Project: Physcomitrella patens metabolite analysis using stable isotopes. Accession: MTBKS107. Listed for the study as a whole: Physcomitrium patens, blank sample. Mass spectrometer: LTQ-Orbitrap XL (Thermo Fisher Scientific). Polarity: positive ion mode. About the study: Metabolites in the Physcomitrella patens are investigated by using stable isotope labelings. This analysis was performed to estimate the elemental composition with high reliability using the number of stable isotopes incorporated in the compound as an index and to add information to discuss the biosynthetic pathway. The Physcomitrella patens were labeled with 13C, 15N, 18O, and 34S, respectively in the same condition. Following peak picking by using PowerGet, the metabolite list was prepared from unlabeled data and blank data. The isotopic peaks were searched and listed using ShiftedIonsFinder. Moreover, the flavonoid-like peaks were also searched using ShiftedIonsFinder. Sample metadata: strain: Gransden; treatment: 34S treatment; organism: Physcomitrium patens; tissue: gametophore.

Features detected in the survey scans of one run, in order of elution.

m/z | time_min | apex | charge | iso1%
611.168 | 49.99 | 2.0e4 | - | -
967.636 | 49.99 | 1.9e4 | - | -
741.195 | 49.99 | 1.9e4 | - | -
788.509 | 49.99 | 1.9e4 | - | -
644.533 | 50.03 | 3.5e4 | - | -
339.312 | 50.08 | 2.4e4 | - | -
287.233 | 50.08 | 2.2e4 | - | -
764.523 | 50.12 | 8.4e4 | 1 | 47
989.618 | 50.12 | 5.9e4 | - | -
409.274 | 50.12 | 5.7e4 | - | -
375.322 | 50.12 | 5.1e4 | - | -
805.583 | 50.12 | 3.1e4 | 1 | 63
858.609 | 50.12 | 1.9e4 | 1 | 47
599.410 | 50.16 | 1.1e5 | 1 | 45
958.647 | 50.16 | 1.0e5 | 1 | 64
617.420 | 50.16 | 9.9e4 | 1 | 42
643.530 | 50.16 | 8.5e4 | - | -
448.291 | 50.16 | 6.4e4 | 1 | 23
754.538 | 50.16 | 4.8e4 | 1 | 54
628.479 | 50.16 | 4.4e4 | 1 | 41
403.233 | 50.16 | 3.1e4 | - | -
617.514 | 50.16 | 2.3e4 | 1 | 49
668.546 | 50.16 | 2.3e4 | - | -
686.557 | 50.16 | 2.0e4 | - | -
830.578 | 50.16 | 1.9e4 | 1 | 33
426.270 | 50.16 | 1.8e4 | - | -
328.285 | 50.16 | 1.7e4 | - | -
384.347 | 50.28 | 2.6e4 | - | -
714.479 | 50.28 | 1.8e4 | - | -
920.631 | 50.37 | 7.2e4 | 1 | 57
948.662 | 50.37 | 7.2e4 | 1 | 54
662.448 | 50.37 | 1.9e4 | 1 | 48
517.393 | 50.37 | 1.8e4 | - | -
489.227 | 50.40 | 9.9e4 | 1 | 34
585.431 | 50.40 | 8.6e4 | - | -
506.254 | 50.40 | 4.6e4 | - | -
690.479 | 50.40 | 3.1e4 | 1 | 40
562.316 | 50.40 | 2.6e4 | - | -
833.609 | 50.40 | 2.4e4 | - | -
603.430 | 50.44 | 1.1e5 | 1 | 40
